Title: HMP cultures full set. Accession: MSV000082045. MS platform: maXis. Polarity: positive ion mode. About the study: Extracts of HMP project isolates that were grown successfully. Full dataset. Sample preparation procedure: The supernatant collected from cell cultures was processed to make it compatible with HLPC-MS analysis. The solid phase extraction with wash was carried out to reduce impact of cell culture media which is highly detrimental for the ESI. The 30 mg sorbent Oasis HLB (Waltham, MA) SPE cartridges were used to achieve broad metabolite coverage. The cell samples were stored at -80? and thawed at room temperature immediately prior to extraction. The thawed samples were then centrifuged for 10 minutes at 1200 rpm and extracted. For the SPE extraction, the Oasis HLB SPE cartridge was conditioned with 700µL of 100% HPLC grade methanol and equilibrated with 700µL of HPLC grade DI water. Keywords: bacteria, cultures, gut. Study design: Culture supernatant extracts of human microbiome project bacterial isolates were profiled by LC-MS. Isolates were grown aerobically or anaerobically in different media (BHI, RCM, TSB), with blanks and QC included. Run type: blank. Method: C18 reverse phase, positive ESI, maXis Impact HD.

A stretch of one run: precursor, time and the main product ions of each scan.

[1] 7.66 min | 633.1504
M/Z	INTENSITY
633.1505	100
631.1548	7
225.0412	6
355.0691	6
359.0378	5
314.9452	5
520.6378	5
372.1012	5
573.1619	4
87.9757	4
368.7989	4
281.7900	4
460.9648	4
575.1582	4
464.2536	3
225.0015	3
327.1532	3
373.1395	3
440.7367	3
223.0658	3
266.9853	3
619.2127	3
449.1070	3
463.0051	3
560.9000	3
184.8846	3
446.1296	3
210.9874	3
466.7022	3
630.2215	3
190.9825	3
191.0103	3
343.0188	3
356.1110	3
376.1862	3
625.2583	3

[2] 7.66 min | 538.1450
M/Z	INTENSITY
282.2786	100
299.0597	52
223.0624	50
299.3048	39
281.2928	29
225.0482	26
207.0352	23
300.0597	22
209.0207	16
283.0321	13
283.2841	13
400.9827	13
355.0692	13
281.0482	11
237.1114	11
227.0412	10
341.0332	10
224.0653	10
281.3206	10
239.0978	9
300.3114	9
443.9211	9
269.9975	8
284.0394	8
149.0411	8
364.0086	8
478.9721	8
249.0117	7
465.2140	7
211.0432	7
352.7990	7
401.6943	7
450.9577	7
162.8867	6
90.9787	6
228.0367	6

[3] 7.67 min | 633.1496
M/Z	INTENSITY
633.1487	100
631.1434	6
225.0456	4
631.2086	4
361.0269	3
196.0844	3
223.0672	3
630.1959	3
345.9918	3
513.1692	3
168.0519	3
297.0557	3
307.1119	2
184.8827	2
210.0073	2
299.0645	2
343.2271	2
167.0510	2
367.0409	2
532.6842	2
227.0369	2
286.8098	2
373.0942	2
419.9930	2
619.1502	2
214.8707	2
226.0440	2
574.5847	2
209.0155	2
224.0744	2
377.0696	2
426.9264	2
226.9843	2
297.0830	2
344.9696	2
372.1227	2

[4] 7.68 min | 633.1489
M/Z	INTENSITY
633.1496	100
225.0627	5
357.0599	5
299.0576	5
630.2166	5
631.1520	5
251.8526	4
150.0403	4
237.0610	4
261.0204	4
190.9070	3
373.1026	3
167.0559	3
267.9988	3
270.9894	3
616.5732	3
629.2238	3
631.2191	3
227.0336	3
375.0862	3
434.0736	3
563.0731	3
175.1473	3
194.0361	3
208.0314	3
447.0942	3
143.9832	2
225.0404	2
153.0724	2
301.0572	2
471.7973	2
523.0544	2
581.1088	2
344.7749	2
427.2081	2
566.9570	2

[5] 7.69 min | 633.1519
M/Z	INTENSITY
633.1554	100
225.0409	7
373.0896	6
223.0658	6
630.2151	4
299.0569	4
207.0352	4
631.1728	4
215.9967	3
227.0353	3
630.1906	3
345.1102	3
415.0428	3
191.0034	3
371.1106	3
331.9315	3
298.1046	2
371.0791	2
212.0819	2
169.0583	2
290.9362	2
544.6459	2
298.0864	2
357.0718	2
446.1711	2
573.1383	2
441.3764	2
287.0167	2
309.7597	2
364.1449	2
506.7361	2
631.1155	2
404.9649	2
415.0075	2
455.6787	2
587.1213	2

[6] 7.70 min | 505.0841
M/Z	INTENSITY
418.9968	100
400.9840	38
149.0466	33
402.9631	22
419.9968	19
225.0428	16
420.9622	15
91.0575	14
347.9670	13
420.9921	13
269.8770	13
167.0571	12
295.9360	12
344.9803	12
385.0117	12
76.0468	10
268.9794	10
217.8811	9
140.9025	9
147.0655	9
213.8685	9
252.1158	9
346.0204	9
403.9302	9
422.0018	9
170.0383	9
184.8941	9
211.8562	8
348.6893	8
386.9498	8
416.0258	8
502.3609	8
246.8616	7
251.0273	7
207.0339	7
345.9802	7

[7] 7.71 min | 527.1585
M/Z	INTENSITY
527.1586	100
525.2000	7
225.0458	6
226.0457	5
227.0406	4
125.0299	3
102.0904	3
190.9047	3
267.0002	3
360.0339	3
88.0039	3
93.0674	3
289.0119	3
109.0997	3
359.0582	3
327.9378	3
270.8657	2
282.0639	2
415.0221	2
229.0406	2
431.0817	2
525.1616	2
197.0711	2
283.0657	2
300.0784	2
514.9504	2
168.0206	2
289.2940	2
303.0614	2
346.9819	2
353.2907	2
190.8793	2
365.1454	2
250.2556	2
357.0797	2
257.0753	2

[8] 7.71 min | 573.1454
M/Z	INTENSITY
573.1478	100
571.1854	60
209.0272	9
299.0617	9
252.1091	9
302.0563	8
274.8246	8
431.0743	7
237.1145	7
82.9427	6
203.0275	6
560.6301	6
537.9951	6
300.0703	5
425.1385	5
338.9850	5
345.9746	5
311.0945	5
536.8628	5
344.9604	5
239.0503	4
371.0995	4
297.9343	4
301.0580	4
313.1081	4
360.9773	4
373.8213	4
513.4180	4
212.0408	4
238.0793	4
240.0073	4
466.6701	4
506.0955	4
182.8932	4
477.0034	4
173.9833	4

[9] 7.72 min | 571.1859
M/Z	INTENSITY
571.1865	100
431.0862	4
237.0825	4
432.0902	4
361.0271	3
359.0363	3
569.1775	3
360.0302	2
311.1052	2
299.0623	2
223.0628	2
285.0163	2
342.0240	2
528.9781	2
164.9128	2
244.8477	2
363.0172	2
107.9707	2
568.2256	2
152.9880	2
280.9976	2
281.0572	2
147.9082	1
158.9855	1
429.0783	1
512.2365	1
569.2233	1
373.0963	1
556.1771	1
225.0464	1
209.0750	1
148.0668	1
227.0329	1
273.9171	1
300.0685	1
462.9543	1

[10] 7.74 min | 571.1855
M/Z	INTENSITY
571.1870	100
431.0863	8
361.0259	4
359.0336	3
299.0630	3
430.0955	2
360.0366	2
226.0603	2
285.0272	2
356.0718	2
225.0628	2
372.1335	1
294.9346	1
149.0390	1
357.0657	1
433.1015	1
194.9952	1
282.0557	1
223.0664	1
347.9766	1
374.7367	1
415.0369	1
432.1075	1
449.0958	1
362.0312	1
416.0462	1
568.3628	1
127.9625	1
190.9976	1
431.1414	1
568.0479	1
151.0449	1
208.0356	1
566.6333	1
345.9963	1
569.1796	1

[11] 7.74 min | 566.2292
M/Z	INTENSITY
359.0289	100
357.0491	94
429.0905	78
360.0250	47
341.0169	41
430.0950	41
431.0926	41
237.0804	31
91.0575	29
299.0618	27
149.0394	25
225.0401	24
358.0486	23
489.0479	21
418.9926	17
415.0371	15
400.9882	13
281.0529	13
147.0689	12
168.0580	12
343.0089	12
167.0545	10
416.0275	10
327.8473	10
222.0871	9
109.0283	9
327.9711	9
80.9439	8
283.0310	8
196.9761	8
287.0055	8
385.1246	8
432.1078	8
207.0301	8
430.0541	8
191.0020	7

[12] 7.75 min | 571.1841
M/Z	INTENSITY
571.1843	100
361.0322	10
569.1705	9
360.0380	7
433.0982	6
432.0937	5
265.0146	5
373.0905	4
238.0947	4
346.9736	4
384.7244	4
387.9514	4
225.0498	4
431.0840	4
569.2269	4
568.2097	4
343.0100	4
352.0644	3
543.0838	3
322.1528	3
288.0063	3
359.0540	3
371.1121	3
434.0794	3
555.0394	3
91.0534	3
167.0545	3
346.0140	3
420.9936	3
168.0507	3
282.9006	3
344.9834	3
345.0274	3
364.0298	3
505.6875	3
541.0626	3

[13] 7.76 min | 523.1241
M/Z	INTENSITY
523.1272	100
299.0629	31
223.0646	31
282.0514	20
355.0635	19
225.0403	18
300.0596	17
285.0046	17
197.0175	16
301.0494	16
268.9796	13
150.0458	12
355.0351	12
362.0006	12
415.0401	12
168.0539	11
211.0091	11
521.2068	11
149.0437	10
431.0784	10
327.9706	9
394.1354	9
239.0982	8
283.0252	8
341.0484	8
224.9341	8
372.0658	8
377.7326	8
418.0388	8
228.0628	8
240.9513	8
346.9743	8
387.1107	8
284.0307	7
350.7957	7
216.0082	7

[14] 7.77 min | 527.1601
M/Z	INTENSITY
527.1606	100
525.1387	28
524.1344	17
359.0365	13
419.9980	12
299.0620	12
525.1901	9
191.0321	9
91.0607	8
264.9290	8
223.0540	7
225.0379	7
301.0543	7
375.8070	7
167.0522	6
357.0627	6
268.9778	6
400.9830	6
402.9477	6
417.0382	6
525.2273	6
249.9916	6
406.9862	6
185.8806	6
285.0099	6
227.0189	5
332.7287	5
434.0796	5
215.9980	5
309.1011	5
385.9542	5
344.9797	5
147.9555	4
419.0157	4
420.0441	4
365.1953	4

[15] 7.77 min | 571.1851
M/Z	INTENSITY
571.1868	100
149.0428	14
356.0570	14
475.0048	13
326.9889	13
268.9763	12
225.0391	12
299.0738	11
361.0292	11
358.8920	10
403.9597	10
567.8707	10
261.8896	9
420.9945	9
281.0505	9
307.9880	9
226.0403	8
331.9495	8
342.0038	8
203.0246	8
431.0815	8
149.0687	7
373.9523	7
238.0859	7
135.9803	7
386.9299	7
266.0240	6
362.0265	6
371.0971	6
138.9774	6
314.9475	6
345.9615	6
101.0575	6
266.9922	6
358.0479	6
377.9305	5

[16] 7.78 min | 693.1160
M/Z	INTENSITY
693.1161	100
691.2107	7
359.0556	3
357.0653	3
225.0418	2
355.0710	2
167.0581	2
223.0582	2
344.9782	2
655.1398	2
689.5226	2
491.0537	1
505.1101	1
275.9460	1
281.0489	1
640.1024	1
462.9567	1
224.0679	1
370.8603	1
373.1033	1
648.9689	1
267.9892	1
358.2911	1
378.8716	1
690.2256	1
531.8308	1
553.0900	1
287.0032	1
492.9845	1
233.1270	1
416.0441	1
316.7570	1
349.9357	1
359.9819	1
372.1168	1
402.9776	1

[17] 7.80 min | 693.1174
M/Z	INTENSITY
693.1172	100
417.0395	3
691.1822	2
355.0622	2
416.0350	2
371.1003	2
356.0668	2
491.0538	1
299.0635	1
301.0533	1
507.0852	1
225.0569	1
432.0902	1
224.0640	1
149.0422	1
357.0668	1
358.0508	1
506.0721	1
372.0930	1
227.0403	1
433.0669	1
223.0726	1
386.9518	1
286.0372	1
226.0451	1
285.0104	1
359.0503	1
492.0546	1
300.0658	1
639.1049	1
210.0454	1
228.0323	1
265.0904	1
373.0997	1
462.9481	1
640.0989	1

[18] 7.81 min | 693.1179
M/Z	INTENSITY
693.1168	100
223.0629	3
300.0634	2
225.0407	2
691.1937	2
691.1514	2
491.0552	2
639.1022	2
433.0658	2
227.0365	1
640.0949	1
415.0441	1
357.0692	1
434.0602	1
299.0791	1
417.0390	1
506.0790	1
633.1648	1
208.0323	1
314.9449	1
691.2324	1
479.9987	1
508.0890	1
690.2256	1
420.9990	1
194.0167	1
418.0318	1
655.1164	1
282.0596	1
360.0424	1
401.9786	1
507.0881	1
516.9786	1
326.9601	1
505.0872	1
648.3251	1

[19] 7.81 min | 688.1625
M/Z	INTENSITY
281.0534	100
225.0443	92
299.0643	89
223.0635	85
207.0326	71
415.0367	59
505.0974	59
147.0658	57
489.0525	54
418.9926	51
344.9755	50
284.0371	48
402.9673	48
209.0087	48
167.0541	44
549.0101	44
355.0677	42
239.0892	40
490.0535	38
283.0309	36
285.0105	35
237.0791	34
248.9881	34
266.9967	34
400.9811	33
685.2769	31
361.0192	29
485.1373	27
297.0849	27
359.0232	26
413.2702	25
224.0689	24
420.9928	24
639.0912	24
227.0394	23
475.0005	23

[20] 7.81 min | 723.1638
M/Z	INTENSITY
723.1669	100
721.1562	15
720.1987	13
721.2074	13
226.0388	9
324.9935	8
430.0847	8
207.0311	8
338.7499	8
721.4875	8
224.0623	7
286.0034	7
721.4470	7
246.0669	6
225.0619	6
227.0862	6
674.2533	6
227.0383	6
708.5296	6
283.0399	5
506.9112	5
299.0690	5
375.0648	5
681.2550	5
223.0708	5
461.9395	5
475.2905	5
539.0991	5
279.1143	5
356.0660	5
197.0774	4
237.1861	4
239.0824	4
494.0489	4
719.5519	4
149.0412	4

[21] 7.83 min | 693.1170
M/Z	INTENSITY
693.1169	100
299.0663	2
691.2037	1
691.1575	1
507.0840	1
149.0468	1
373.1046	1
223.0616	1
690.2378	1
301.0569	1
420.9886	1
690.2119	1
225.0599	1
227.0384	1
655.1188	1
190.9018	1
328.9601	1
639.0990	1
417.0312	1
462.9491	1
477.0189	1
551.0090	1
640.0969	1
691.4690	1
416.0334	1
491.0553	1
633.1402	1
225.0405	1
690.1638	1
421.9944	1

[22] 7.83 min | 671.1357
M/Z	INTENSITY
299.0610	100
355.0711	79
225.0455	73
239.0983	57
149.0445	57
489.0509	51
400.9848	49
491.0549	41
223.0645	41
267.0032	39
167.0538	38
415.0356	38
285.0117	37
402.9757	32
357.0744	29
637.0966	29
669.1350	28
490.0487	28
344.9947	25
371.0981	25
461.9427	25
359.0282	23
222.0983	21
207.0330	20
460.9534	20
147.0652	20
417.0330	20
442.9590	20
505.0756	20
549.0267	20
669.2507	20
384.9487	19
416.0338	18
297.0829	18
300.0701	17
358.0803	17

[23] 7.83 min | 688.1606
M/Z	INTENSITY
223.0625	100
415.0402	97
225.0440	91
237.0774	75
490.0452	67
207.0328	66
149.0450	57
489.0508	56
420.9973	51
344.9773	49
418.9943	49
359.0318	44
346.9710	44
285.0131	43
299.0619	41
227.0404	41
637.1072	40
239.0940	39
326.9654	38
460.9493	37
506.0885	35
191.0012	33
283.0290	33
563.0791	32
281.0455	30
564.0698	30
266.9929	29
167.0512	28
505.0795	28
332.9890	27
301.0618	27
297.0833	26
358.0520	26
431.0680	26
224.0580	25
401.9919	25

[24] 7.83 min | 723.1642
M/Z	INTENSITY
723.1654	100
721.2021	53
400.9945	13
237.0848	9
113.0777	8
299.0736	8
209.9679	7
460.9499	7
161.0384	6
300.0511	6
324.2568	6
720.2090	6
564.0751	6
449.1436	5
359.0340	5
534.9239	5
87.9785	5
721.1155	5
209.0346	5
267.9913	5
424.7342	5
428.2712	5
235.9566	4
311.8905	4
574.1302	4
721.2971	4
317.0052	4
342.9924	4
386.7365	4
431.0928	4
553.0247	4
301.0413	4
327.9877	4
347.9406	4
355.0583	4
429.0880	4

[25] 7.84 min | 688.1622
M/Z	INTENSITY
223.0627	100
415.0370	90
225.0431	69
355.0681	57
299.0547	49
637.0979	49
359.0352	45
489.0565	44
239.0918	41
685.2639	38
505.0829	37
549.0256	37
638.0900	36
149.0429	36
460.9545	32
418.9945	32
344.9730	31
400.9838	28
227.0345	27
419.9983	25
431.0881	23
653.1480	23
282.0502	23
167.0550	22
417.0316	22
209.0065	21
209.0289	21
416.0348	21
639.0783	20
297.0782	19
237.0844	18
371.1027	18
135.9964	18
300.0515	18
326.9672	18
330.7365	18

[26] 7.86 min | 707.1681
M/Z	INTENSITY
707.1691	100
373.0962	4
704.1855	4
705.1906	4
357.0699	3
371.1006	2
299.0658	2
431.0845	2
432.0873	2
266.9980	2
429.0980	2
447.1161	2
223.0601	1
361.0272	1
372.1029	1
226.0463	1
356.0693	1
297.0816	1
149.0447	1
374.1063	1
225.0386	1
430.0875	1
285.0287	1
355.0705	1
227.0448	1
325.9904	1
704.2587	1
298.9071	1
324.9992	1
358.0679	1
300.0654	1
224.0642	1
287.0114	1
216.0079	1
359.0636	1
446.1066	1

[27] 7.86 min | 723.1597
M/Z	INTENSITY
723.1571	100
721.2025	40
135.0631	11
719.2148	11
281.0501	10
283.0321	10
177.0882	10
286.0040	10
416.0283	10
430.8387	8
566.0765	8
152.0386	8
299.0787	7
239.0735	7
405.0016	7
228.0147	7
237.1412	7
310.1428	7
356.0818	7
402.9755	7
586.6917	7
653.4574	7
125.1347	6
579.5160	6
153.0749	6
361.0282	6
371.2456	6
447.1160	6
584.9312	6
663.1275	6
721.6254	6
227.0390	6
401.0100	6
720.2048	6
226.0417	5
387.1889	5

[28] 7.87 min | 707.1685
M/Z	INTENSITY
707.1686	100
373.0985	3
225.0424	3
372.1006	2
223.0641	2
371.1029	2
431.0875	2
357.0680	2
301.0583	2
356.0705	2
355.0697	2
299.0670	1
224.0649	1
300.0607	1
374.0970	1
282.0519	1
297.0769	1
227.0371	1
447.1119	1
360.0280	1
429.0883	1
430.0869	1
432.0892	1
285.0130	1
207.0331	1
267.0003	1
226.0420	1
298.0819	1
446.1210	1
149.0428	1
361.0270	1
209.0278	1
208.0333	1

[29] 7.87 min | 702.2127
M/Z	INTENSITY
299.0616	100
371.1013	99
225.0428	99
223.0644	76
355.0702	69
285.0091	58
207.0323	44
266.9985	43
445.1202	37
429.0868	33
359.0294	31
372.1015	29
281.0490	29
356.0700	24
297.0837	24
209.0113	21
283.0300	18
430.0836	17
226.0422	17
268.9807	16
300.0621	16
301.0597	15
191.0004	14
341.0219	13
227.0370	13
357.0684	13
286.0108	13
373.0973	13
149.0442	13
167.0538	13
282.0504	12
446.1234	12
265.0197	11
248.9859	10
267.9983	10
360.0329	10

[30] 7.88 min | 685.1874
M/Z	INTENSITY
371.1010	100
355.0697	83
225.0430	82
429.0892	79
285.0091	78
299.0623	76
223.0631	69
359.0288	55
445.1204	45
207.0314	44
266.9982	42
149.0443	37
372.1006	35
430.0898	30
281.0523	28
167.0540	28
356.0724	28
373.0981	21
297.0815	20
226.0433	19
268.9784	19
341.0155	17
224.0662	17
286.0089	16
300.0621	16
357.0659	16
147.0644	16
446.1180	15
283.0297	14
431.0876	14
91.0560	13
361.0238	13
360.0294	12
227.0348	10
447.1102	10
324.9843	9

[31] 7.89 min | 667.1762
M/Z	INTENSITY
429.0888	100
359.0281	90
355.0701	58
225.0433	56
430.0898	48
149.0445	43
239.0948	37
299.0612	31
360.0288	26
285.0097	24
167.0550	24
341.0170	22
431.0874	21
221.0841	20
356.0698	19
147.0651	19
207.0322	18
266.9986	17
361.0268	16
91.0572	13
281.0506	12
324.9864	11
343.0003	10
226.0429	10
357.0681	9
268.9787	9
240.0950	9
300.0630	8
342.0178	8
418.9944	7
209.0111	7
295.1027	6
432.0892	6
283.0321	6
400.9844	6
286.0110	6

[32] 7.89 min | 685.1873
M/Z	INTENSITY
371.1017	100
355.0703	90
429.0888	83
223.0633	75
225.0432	74
285.0099	59
299.0615	58
359.0282	56
445.1207	52
266.9987	41
430.0888	32
372.1024	31
149.0447	31
207.0323	29
356.0711	27
281.0511	26
446.1223	21
167.0549	20
341.0178	19
297.0833	19
431.0877	18
373.0981	17
360.0285	15
286.0102	15
268.9796	15
300.0616	14
357.0682	13
283.0310	13
224.0641	13
226.0432	12
147.0653	12
447.1179	12
209.0114	11
239.0952	11
191.0012	11
267.9995	10

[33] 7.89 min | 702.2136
M/Z	INTENSITY
371.1013	100
225.0429	76
299.0618	70
355.0700	66
223.0638	57
285.0099	46
429.0880	40
266.9994	33
281.0509	33
445.1201	33
372.1023	32
207.0321	29
297.0816	27
359.0289	26
356.0706	22
300.0625	16
430.0898	15
373.0988	15
149.0445	15
283.0308	15
226.0439	14
446.1209	14
224.0640	12
268.9802	12
265.0186	11
341.0190	11
167.0560	11
357.0670	11
209.0122	10
191.0014	10
286.0112	9
298.0835	9
301.0587	9
360.0290	9
282.0513	9
431.0878	8

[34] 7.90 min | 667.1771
M/Z	INTENSITY
429.0890	100
359.0284	78
355.0700	52
225.0428	52
430.0894	40
239.0947	37
149.0446	36
341.0180	27
299.0618	25
360.0292	23
285.0097	23
431.0876	21
167.0551	21
221.0841	20
147.0652	19
356.0705	18
207.0323	17
266.9992	17
361.0258	13
324.9867	12
281.0509	11
226.0439	9
268.9792	9
343.0025	9
357.0689	9
91.0569	8
342.0187	8
240.0960	7
400.9846	7
300.0625	7
418.9942	7
209.0119	6
295.1034	5
191.0011	5
283.0313	5
223.0650	5

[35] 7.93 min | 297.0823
M/Z	INTENSITY
267.0013	100
283.0349	96
225.0425	95
281.0520	62
282.0420	54
227.0147	52
191.0063	44
265.0211	43
207.0307	34
208.0321	32
223.0250	28
226.0416	25
75.0228	23
209.0098	22
285.1575	21
248.9860	21
284.0282	21
136.0024	20
191.9841	20
229.9992	20
240.9530	20
286.0240	20
288.0678	20
128.0605	19
275.9250	19
194.9934	18
268.9778	18
175.1120	17
111.1182	16
285.0459	16
164.9360	15
221.0076	15
266.0211	14
281.0101	14
118.9943	14
172.9181	14

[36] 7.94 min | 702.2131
M/Z	INTENSITY
371.1014	100
355.0687	61
223.0632	51
429.0881	46
299.0616	41
372.1027	40
445.1208	38
225.0433	34
297.0826	26
356.0714	22
430.0906	21
285.0083	20
359.0292	19
446.1216	18
373.0993	17
281.0518	16
300.0619	15
207.0327	14
357.0680	14
266.9992	13
447.1201	12
224.0650	12
167.0553	11
431.0856	11
298.0817	10
283.0280	9
268.9883	8
503.1040	8
341.0181	7
268.0002	7
226.0439	6
149.0445	6
286.0119	6
360.0276	6
301.0596	6
239.0945	5

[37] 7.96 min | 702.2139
M/Z	INTENSITY
371.1007	100
299.0623	97
225.0434	84
355.0698	83
223.0618	65
285.0112	44
445.1212	44
429.0900	43
372.0992	39
281.0498	28
207.0319	28
266.9993	26
356.0724	24
373.0965	22
446.1190	22
359.0308	19
300.0591	18
226.0461	17
430.0839	17
268.9806	16
149.0445	16
297.0811	15
360.0301	15
283.0498	15
282.0506	13
298.0845	13
167.0548	12
447.1206	11
191.0036	9
286.0101	9
357.0592	9
265.0192	9
301.0595	9
287.0082	9
361.0232	8
431.0884	8

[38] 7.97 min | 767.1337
M/Z	INTENSITY
767.1432	100
709.1671	25
765.2336	25
707.1728	21
285.0117	16
346.9653	12
320.8668	10
708.1666	10
261.0320	10
373.0781	10
764.2550	10
206.9808	9
168.0569	9
223.0622	8
395.8271	8
764.2963	8
167.0551	8
227.0435	8
284.0275	8
507.1094	8
763.5345	8
180.9794	7
183.9842	7
372.0988	7
149.0423	7
195.9997	7
267.9922	7
480.8862	7
713.5318	7
125.0730	7
224.0598	7
243.8703	7
341.0370	7
446.8505	7
510.0777	7
612.0558	7

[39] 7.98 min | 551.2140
M/Z	INTENSITY
551.2128	100
282.2727	6
296.2637	6
282.2976	5
362.9234	5
461.7631	5
490.0512	5
147.0640	4
245.9328	4
372.1017	4
80.9470	4
151.0337	4
225.0442	4
323.1324	3
492.1526	3
342.9193	3
227.0405	3
521.7501	3
90.9808	3
190.9990	3
233.9043	3
252.1382	3
549.2392	3
115.9629	3
229.9209	3
234.9638	3
247.1247	3
283.2871	3
299.0659	3
167.9264	3
341.9387	3
344.9862	3
158.0038	3
278.7839	3
387.0088	3
549.3588	3

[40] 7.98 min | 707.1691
M/Z	INTENSITY
707.1695	100
373.0999	3
355.0679	3
356.0731	3
227.0410	3
299.0584	2
300.0636	2
357.0714	2
225.0462	2
371.1060	2
372.1026	2
431.0920	2
223.0642	2
266.9999	1
226.0445	1
281.0489	1
269.9752	1
301.0609	1
224.0666	1
149.0481	1
563.5065	1
269.0006	1
359.0279	1
429.0878	1
210.0143	1
447.1071	1
360.0278	1
374.1005	1
430.0822	1
287.0072	1
341.0283	1
298.0876	1
282.0320	1
285.0058	1
285.0293	1
704.2313	1
